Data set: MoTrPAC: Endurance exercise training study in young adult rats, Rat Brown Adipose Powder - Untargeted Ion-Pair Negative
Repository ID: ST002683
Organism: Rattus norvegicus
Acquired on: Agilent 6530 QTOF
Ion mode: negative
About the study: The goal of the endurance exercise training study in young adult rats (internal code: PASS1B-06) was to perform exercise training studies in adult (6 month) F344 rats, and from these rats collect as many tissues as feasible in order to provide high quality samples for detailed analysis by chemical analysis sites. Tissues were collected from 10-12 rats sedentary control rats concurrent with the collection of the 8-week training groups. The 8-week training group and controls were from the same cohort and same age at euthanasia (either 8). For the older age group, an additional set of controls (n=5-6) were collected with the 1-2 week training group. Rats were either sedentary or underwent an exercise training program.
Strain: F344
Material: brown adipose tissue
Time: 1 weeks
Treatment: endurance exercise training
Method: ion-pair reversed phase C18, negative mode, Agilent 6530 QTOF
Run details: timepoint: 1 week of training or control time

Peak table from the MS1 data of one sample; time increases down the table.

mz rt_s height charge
318.975 159 3.1e3 -
714.957 159 2.9e3 -
378.905 159 2.7e3 -
640.967 159 2.6e3 1
436.949 159 2.3e3 -
632.887 159 2.3e3 -
610.905 159 2.3e3 -
476.964 160 4.3e3 -
627.018 160 2.3e3 -
516.955 161 5.2e3 -
532.925 161 2.8e3 -
616.919 161 2.7e3 -
529.923 161 2.7e3 -
550.889 161 2.5e3 -
452.921 161 2.3e3 -
576.940 162 3.5e3 -
334.976 163 2.7e3 -
410.939 165 2.9e3 -
438.971 167 2.2e3 -
369.053 178 2.6e3 -
305.023 181 4.4e3 -
287.050 181 3.3e3 -
129.061 182 7.4e3 1
327.005 183 2.5e3 -
387.117 186 4.5e3 -
212.914 186 2.2e3 -
276.941 188 3.9e3 -
358.944 190 3.4e3 -
458.922 190 2.6e3 -
216.854 191 1.2e4 -
217.854 191 3.2e3 -
358.950 191 2.7e3 -
410.937 191 2.6e3 -
296.900 195 2.2e3 -
370.917 195 2.2e3 -
534.921 196 2.6e3 1
422.998 198 4.9e3 -
440.967 198 3.0e3 -
352.947 198 2.8e3 -
378.907 198 2.7e3 -
476.963 198 2.6e3 -
558.958 198 2.4e3 -
340.994 200 4.3e3 -
416.979 200 3.6e3 -
616.928 200 2.5e3 -
511.951 204 2.6e3 -
434.951 206 4.3e3 -
234.865 206 2.7e3 -
368.924 206 2.2e3 -
314.872 207 2.2e3 -
267.935 209 3.1e3 -
158.939 210 8.7e3 1
202.987 211 2.6e3 -
576.937 213 2.5e3 -
529.924 215 3.0e3 -
365.919 216 4.1e3 -
429.949 216 3.6e3 -
118.926 216 2.6e3 -
518.951 217 2.7e3 -
410.939 217 2.6e3 -
251.974 217 2.5e3 -
492.949 217 2.3e3 -
447.921 218 3.4e3 -
189.957 218 2.7e3 -
394.960 219 2.8e3 -
435.965 219 2.5e3 -
347.946 220 3.6e3 -
349.077 220 3.3e3 -
425.063 220 2.4e3 -
291.989 221 6.8e3 1
249.978 221 4.7e3 -
443.036 221 3.0e3 -
436.109 222 4.2e3 -
366.999 222 3.4e3 -
244.014 222 2.3e3 -
261.987 223 2.4e3 -
414.127 224 5.7e3 1
353.028 224 5.3e3 -
168.028 224 3.0e3 -
500.081 224 2.5e3 -
349.019 225 8.5e3 -
678.063 225 2.5e3 -
115.920 226 6.6e3 -
516.047 226 2.4e3 1
215.960 227 1.1e4 1
132.923 227 9.6e3 1
227.961 227 5.3e3 -
102.056 227 4.7e3 -
478.099 227 2.8e3 1
346.011 228 8.7e3 1
201.981 228 6.0e3 1
100.934 228 3.7e3 -
128.035 229 2.5e3 -
351.015 230 4.2e3 -
515.045 231 5.7e3 -
337.063 231 5.6e3 -
700.044 231 2.4e3 1
534.019 231 2.2e3 -
371.000 232 4.1e3 -
522.062 232 2.8e3 -
537.027 232 2.6e3 -
258.979 232 2.4e3 -
540.036 232 2.3e3 -
436.108 233 3.2e3 1
261.986 233 2.2e3 -
117.929 235 3.3e3 -
425.992 235 2.4e3 -
349.076 236 3.2e3 -
134.895 236 2.6e3 -
216.854 237 5.2e3 -
425.063 237 2.9e3 -
443.035 237 2.6e3 -
982.997 238 1.0e4 -
1155.976 238 9.0e3 -
966.000 238 8.2e3 -
1062.018 238 7.6e3 -
1035.936 238 7.3e3 -
1122.959 238 5.0e3 -
119.036 238 2.9e3 -
130.944 239 4.9e3 -
318.975 242 2.3e3 -
434.951 243 3.3e3 -
340.994 243 2.7e3 -
518.955 243 2.6e3 1
534.926 244 2.4e3 -
476.961 244 2.2e3 -
381.009 245 5.1e3 -
529.924 245 4.4e3 -
232.869 245 3.6e3 -
556.970 245 3.5e3 1
400.979 245 2.8e3 -
334.977 245 2.6e3 -
516.955 246 3.5e3 -
422.996 246 3.4e3 -
456.995 246 3.3e3 -
494.938 246 2.2e3 -
374.992 247 5.4e3 -
476.966 247 2.8e3 -
623.882 250 2.4e3 -
251.975 251 2.2e3 -
474.968 252 5.4e3 1
410.938 252 2.7e3 -
368.923 252 2.7e3 -
598.958 252 2.4e3 -
394.961 252 2.3e3 -
141.017 253 8.8e3 -
429.950 253 5.3e3 -
316.979 253 4.6e3 -
267.935 253 4.5e3 -
511.952 253 4.0e3 -
416.979 253 3.5e3 -
498.982 253 3.4e3 -
463.012 253 3.0e3 -
576.939 253 2.8e3 -
580.985 253 2.5e3 -
412.933 253 2.3e3 -
398.982 254 5.8e3 -
531.920 254 2.6e3 -
592.940 254 2.3e3 -
353.963 254 2.2e3 -
492.943 255 2.6e3 -
455.994 255 2.3e3 -
299.006 256 7.9e3 -
392.965 256 5.3e3 -
347.946 256 4.5e3 -
435.965 256 4.3e3 -
480.984 256 4.0e3 -
574.949 256 2.9e3 -
118.926 256 2.5e3 -
538.999 256 2.4e3 -
593.951 256 2.2e3 -
447.921 257 4.3e3 -
124.007 257 3.0e3 -
331.981 257 2.2e3 -
229.998 260 3.7e3 -
282.085 260 2.3e3 -
287.050 261 8.4e3 1
231.956 261 7.0e3 -
317.980 261 5.8e3 1
244.963 261 3.0e3 -
386.987 261 2.6e3 -
480.945 261 2.3e3 -
132.030 262 9.8e3 -
436.053 262 5.7e3 -
303.015 262 5.6e3 -
320.987 262 3.9e3 -
472.999 262 2.6e3 1
115.921 262 2.6e3 -
200.973 262 2.4e3 -
324.998 263 2.4e3 -
442.069 263 2.2e3 -
266.947 267 1.1e4 -
335.049 267 8.8e3 1
282.941 267 3.0e3 -
295.029 267 2.3e3 -
197.032 269 1.0e4 1
342.983 269 3.1e3 -
373.025 269 3.1e3 -
325.010 269 2.9e3 -
165.005 270 1.1e4 -
364.966 270 2.8e3 -
166.013 270 2.8e3 -
365.136 274 4.0e3 -
381.009 276 4.6e3 -
456.995 276 2.8e3 -
374.992 277 5.2e3 -
435.966 277 3.3e3 -
232.870 277 3.1e3 -
476.963 277 2.4e3 -
299.006 278 6.1e3 -
398.982 278 4.5e3 -
392.965 278 4.2e3 -
511.950 278 3.8e3 -
556.971 278 3.3e3 -
498.984 278 2.5e3 -
611.925 278 2.2e3 -
534.926 279 2.3e3 -
434.949 280 2.3e3 -
634.979 282 2.3e3 -
537.002 282 2.3e3 -
404.064 283 6.0e3 1
372.992 283 4.2e3 -
173.962 283 4.0e3 -
504.039 283 3.9e3 1
603.080 283 2.7e3 -
346.056 283 2.6e3 -
436.149 283 2.4e3 -
337.026 284 1.1e4 1
322.061 284 1.0e4 1
427.119 284 9.1e3 1
340.034 284 8.3e3 1
445.091 284 6.8e3 -
422.037 284 5.1e3 -
509.121 284 4.9e3 1
394.944 284 4.5e3 -
124.007 284 4.3e3 -
532.176 284 4.2e3 1
337.927 284 3.6e3 -
360.163 284 3.5e3 -
614.179 284 3.4e3 -
524.087 284 3.3e3 1
280.013 284 2.8e3 -
433.135 284 2.6e3 -
485.033 284 2.4e3 -
482.995 284 2.4e3 1
503.006 284 2.4e3 -
632.152 284 2.4e3 -
502.103 284 2.3e3 -
328.078 284 2.3e3 -
538.193 284 2.3e3 -
606.088 284 2.2e3 -
550.150 284 2.2e3 -
246.075 285 1.0e4 -
451.113 285 4.2e3 -
419.029 285 4.1e3 1
527.094 285 3.5e3 -
303.989 285 3.5e3 -
173.102 285 2.8e3 -
609.098 285 2.8e3 -
447.088 285 2.5e3 -
334.920 285 2.5e3 -
480.050 285 2.4e3 -
512.986 285 2.3e3 -
103.921 286 3.2e3 -
501.029 286 3.1e3 -
498.021 286 3.0e3 -
470.976 286 2.3e3 -
609.991 286 2.2e3 -
580.024 287 2.5e3 -
486.066 288 2.7e3 -
574.948 290 2.7e3 -
556.970 293 2.5e3 -
492.948 294 2.5e3 -
232.869 295 3.1e3 -
429.949 296 4.6e3 -
474.968 299 3.9e3 -
368.924 299 2.6e3 -
494.937 299 2.6e3 -
447.922 301 5.8e3 -
660.054 301 4.7e3 -
627.017 301 3.8e3 1
410.939 301 3.1e3 -
585.072 301 2.3e3 -
645.089 302 5.7e3 1
118.925 302 4.6e3 -
997.189 302 4.5e3 1
657.947 302 2.5e3 -
383.115 303 7.1e3 1
603.041 303 4.7e3 1
1013.155 303 2.4e3 -
523.907 303 2.3e3 -
651.106 303 2.3e3 -
286.060 303 2.3e3 -
365.919 305 1.0e4 -
412.933 305 2.6e3 -
449.917 306 2.5e3 -
416.980 307 2.9e3 -
413.983 307 2.2e3 -
316.979 308 4.6e3 -
289.882 308 2.6e3 -
605.910 308 2.5e3 -
525.900 309 2.4e3 -
611.926 309 2.3e3 -
587.937 309 2.2e3 -
141.017 311 7.8e3 -
394.959 311 2.9e3 -
353.963 311 2.6e3 -
340.995 312 2.6e3 -
434.951 312 2.6e3 -
484.905 312 2.3e3 -
463.022 313 3.6e3 1
517.141 313 3.5e3 -
422.998 313 2.6e3 -
216.854 314 4.7e3 -
525.005 314 3.4e3 1
516.956 314 3.2e3 -
159.940 315 2.3e3 -
529.925 316 5.1e3 -
398.982 317 4.5e3 -
491.965 318 2.8e3 -
531.921 319 2.5e3 -
251.974 320 4.9e3 -
544.979 321 9.6e3 1
557.985 321 4.3e3 1
913.094 321 4.0e3 -
560.994 321 4.0e3 -
566.960 321 2.9e3 -
891.113 322 9.3e3 1
249.978 322 8.5e3 -
543.020 322 5.8e3 -
367.915 322 4.2e3 -
593.949 322 3.2e3 -
625.024 322 2.4e3 -
331.981 322 2.4e3 -
347.946 323 5.9e3 -
236.972 323 5.7e3 -
579.970 323 2.9e3 -
549.038 323 2.8e3 -
211.959 323 2.5e3 -
455.995 324 3.0e3 -
415.980 324 2.6e3 -
292.991 324 2.3e3 -
267.935 325 7.0e3 -
779.119 325 4.4e3 -
462.924 325 2.5e3 -
497.064 325 2.2e3 -
415.062 326 6.5e3 -
432.983 326 6.2e3 -
189.957 326 4.5e3 -
667.125 326 3.5e3 -
472.978 326 2.2e3 -
293.017 327 3.6e3 -
681.206 327 3.4e3 -
375.020 328 4.1e3 -
294.977 328 2.7e3 -
353.069 328 2.6e3 -
332.975 328 2.5e3 -
135.030 329 1.0e4 -
195.051 329 6.2e3 -
247.964 329 3.6e3 -
329.965 329 2.8e3 -
293.047 329 2.6e3 -
241.012 330 5.5e3 -
504.935 330 3.4e3 -
529.931 330 3.0e3 -
334.976 330 2.3e3 -
99.926 331 4.4e3 -
250.973 331 3.2e3 -
423.927 331 2.4e3 -
680.197 332 3.8e3 -
544.146 334 3.0e3 -
453.009 335 4.9e3 -
481.958 335 3.5e3 -
412.954 335 3.3e3 -
410.958 335 3.2e3 -
651.068 335 3.1e3 -
437.043 335 3.1e3 -
578.188 335 2.9e3 -
541.118 335 2.4e3 -
445.991 336 1.2e4 -
388.979 336 1.1e4 -
431.029 336 7.6e3 -
371.007 336 7.4e3 -
385.971 336 7.0e3 -
645.051 336 6.9e3 -
102.976 336 5.4e3 -
403.981 336 5.3e3 -
865.091 336 5.0e3 -
390.975 336 5.0e3 -
603.004 336 4.3e3 -
859.077 336 4.2e3 -
1115.292 336 4.2e3 1
874.040 336 3.8e3 1
621.977 336 3.6e3 1
1139.139 336 3.6e3 -
668.990 336 3.5e3 -
560.177 336 3.4e3 -
362.291 336 3.3e3 -
470.981 336 3.0e3 -
405.976 336 3.0e3 -
